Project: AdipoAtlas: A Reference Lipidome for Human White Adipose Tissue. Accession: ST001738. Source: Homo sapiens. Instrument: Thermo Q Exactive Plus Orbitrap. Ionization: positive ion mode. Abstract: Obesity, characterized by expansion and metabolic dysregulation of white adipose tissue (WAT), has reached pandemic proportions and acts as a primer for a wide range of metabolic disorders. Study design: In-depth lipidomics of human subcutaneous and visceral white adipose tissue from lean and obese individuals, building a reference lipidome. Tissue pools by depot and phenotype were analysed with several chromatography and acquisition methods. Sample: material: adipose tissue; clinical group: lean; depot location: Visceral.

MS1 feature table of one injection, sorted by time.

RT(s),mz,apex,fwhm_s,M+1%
718,186.044,7.6e5,560,-
719,692.988,6.2e5,18,50
721,103.956,1.4e6,16,-
721,214.084,1.0e6,4,-
721,215.089,1.3e6,265,-
722,934.640,5.2e6,8,59
722,939.595,3.6e6,8,61
722,955.569,3.2e6,8,63
722,114.092,1.3e6,6,-
722,356.909,6.0e5,107,-
722,461.329,5.8e5,8,26
722,226.951,2.4e6,6,-
722,220.935,9.8e5,6,-
723,159.011,1.1e6,7,-
724,214.084,1.1e6,12,-
725,149.023,1.7e6,13,-
726,226.951,2.3e6,2,-
726,159.011,1.2e6,5,-
726,223.096,9.3e5,10,-
726,125.986,1.1e6,40,-
726,214.085,8.5e5,3,-
726,367.318,7.7e5,8,23
727,670.473,5.7e5,15,-
728,171.149,8.7e5,22,14
728,101.080,6.0e5,179,-
730,338.328,3.3e6,11,-
730,102.092,2.1e6,16,-
730,159.011,1.3e6,16,-
731,339.340,1.3e6,3,-
731,338.352,3.8e6,7,-
732,114.092,1.7e6,19,8
732,339.334,1.1e6,5,-
732,403.357,8.5e5,8,-
732,118.065,2.4e6,161,-
733,697.658,9.7e5,7,-
733,648.460,6.3e5,5,-
734,338.546,8.4e5,10,25
734,338.141,6.0e5,9,-
734,355.368,3.1e6,11,25
734,214.095,9.9e5,16,-
734,223.096,9.4e5,42,-
734,158.154,8.0e5,72,-
734,433.331,6.7e5,20,42
734,422.294,5.9e5,12,38
735,376.297,2.7e6,18,-
735,303.304,9.1e5,6,29
735,338.138,9.0e5,11,-
735,579.374,8.9e5,9,40
735,214.084,1.0e6,6,-
735,337.511,6.8e5,10,31
736,551.424,8.2e5,10,-
736,282.279,5.9e5,10,-
736,480.405,1.1e6,11,34
737,447.383,2.0e6,9,34
737,171.149,9.1e5,73,-
737,303.305,7.6e5,4,-
737,667.793,6.2e5,9,29
737,338.356,1.7e6,14,-
737,214.085,1.2e6,8,-
737,338.370,6.4e5,8,-
738,141.000,3.7e6,12,-
738,668.127,6.0e5,5,-
739,339.338,1.8e6,3,-
739,177.055,1.8e6,39,-
739,377.301,6.6e5,18,-
739,338.359,1.1e6,5,-
739,653.117,7.6e5,13,41
740,653.786,6.0e5,13,-
741,339.339,8.1e5,4,-
742,423.347,5.0e6,9,28
742,146.980,5.0e6,11,-
742,638.442,9.9e5,14,87
742,105.954,7.1e5,187,-
743,313.329,1.2e6,9,14
743,214.084,1.0e6,9,-
743,653.452,7.7e5,15,-
744,102.092,2.1e6,3,-
745,312.326,5.1e6,10,-
745,470.420,8.2e5,13,-
745,492.402,7.9e5,10,-
747,606.393,1.4e6,9,22
747,114.092,1.4e6,6,-
748,214.084,1.0e6,12,-
748,595.429,6.2e5,9,85
748,624.436,5.7e5,14,-
749,605.390,4.1e6,9,-
749,621.364,7.4e5,9,49
749,146.980,5.2e6,43,-
749,565.404,9.5e5,10,-
750,445.368,1.1e6,10,33
750,141.000,3.5e6,12,-
750,226.951,2.5e6,9,-
750,485.360,1.1e6,10,31
751,214.095,1.0e6,5,-
751,464.408,8.0e5,10,27
752,442.425,9.3e5,10,33
752,623.767,8.7e5,16,106
752,159.011,1.3e6,9,-
752,609.091,9.2e5,16,103
752,164.921,7.5e5,27,-
754,149.023,1.8e6,5,-
756,102.092,2.6e6,18,-
756,488.395,1.4e6,9,-
756,997.580,8.4e5,8,-
756,981.606,7.2e5,9,65
757,165.091,5.7e5,9,-
757,226.951,2.5e6,17,-
757,220.935,1.1e6,66,-
758,103.956,1.4e6,11,-
758,594.416,7.6e5,16,25
758,998.583,6.0e5,8,34
758,976.650,1.7e6,8,61
758,214.095,9.5e5,14,-
758,573.416,9.0e5,7,67
758,493.350,8.1e5,9,35
759,214.084,9.7e5,11,-
759,594.751,7.8e5,17,-
760,463.378,9.6e5,11,34
760,480.405,8.7e5,10,29
763,860.594,6.3e5,16,95
764,579.741,5.8e5,12,-
766,103.956,1.3e6,9,-
767,838.580,8.1e5,15,-
767,551.403,7.9e5,9,78
767,184.073,6.4e5,5,-
769,141.000,3.8e6,2,-
769,159.011,1.3e6,17,-
770,184.073,1.2e6,3,-
770,669.494,5.9e6,10,37
770,737.481,1.0e6,12,41
771,839.082,8.0e5,17,51
771,114.092,1.2e6,4,-
771,184.073,1.1e6,3,-
772,223.096,9.6e5,13,-
773,806.562,3.3e6,9,53
774,214.095,1.1e6,6,9
774,102.092,2.6e6,6,-
774,114.092,1.3e6,5,-
775,149.023,1.7e6,19,-
775,184.073,9.5e5,7,-
776,816.567,8.5e5,17,94
776,419.352,1.6e6,10,28
777,529.390,6.0e5,8,24
778,366.373,5.9e5,15,32
779,141.000,3.9e6,9,-
779,214.095,1.1e6,8,-
780,214.084,1.2e6,21,-
780,141.000,3.5e6,4,-
780,794.554,9.3e5,15,53
782,159.011,1.3e6,13,-
783,103.956,1.3e6,20,-
784,159.011,1.3e6,8,-
784,795.056,9.8e5,13,-
785,773.043,6.9e5,17,-
786,772.541,9.3e5,15,-
786,405.303,8.1e5,9,26
787,149.023,1.7e6,12,-
787,114.092,1.4e6,12,-
789,226.951,2.5e6,28,-
790,164.921,7.0e5,16,-
790,158.964,6.9e5,61,-
790,100.076,5.7e6,3,-
790,473.360,8.3e5,16,-
791,214.095,1.0e6,9,-
792,159.011,1.3e6,4,-
792,352.357,8.7e5,10,28
792,751.030,6.4e5,20,-
793,158.154,7.3e5,49,-
793,141.000,3.3e6,2,-
793,223.096,9.2e5,6,-
794,114.092,1.4e6,16,-
795,214.085,9.9e5,5,-
795,750.528,7.4e5,18,-
796,102.092,2.7e6,26,-
796,159.011,1.3e6,5,-
796,223.096,1.1e6,3,-
796,383.331,7.2e5,15,30
797,149.023,1.8e6,10,-
797,683.468,7.1e5,10,-
798,141.000,3.7e6,5,-
798,214.084,1.3e6,11,-
798,728.515,6.9e5,15,-
799,214.095,9.5e5,9,-
799,682.465,1.5e6,10,-
799,626.499,1.3e6,9,-
799,165.091,6.4e5,10,-
800,729.017,6.2e5,17,19
802,214.085,1.0e6,2,-
802,141.000,3.3e6,4,-
802,149.023,1.8e6,7,-
802,471.372,6.6e5,10,-
803,485.339,1.2e6,15,32
803,463.378,8.9e5,10,-
804,447.346,7.5e5,39,-
804,431.352,9.7e5,10,37
804,425.362,6.5e5,46,30
805,100.076,5.4e6,2,-
805,226.951,2.6e6,6,-
805,214.084,1.2e6,10,-
805,141.000,3.6e6,5,-
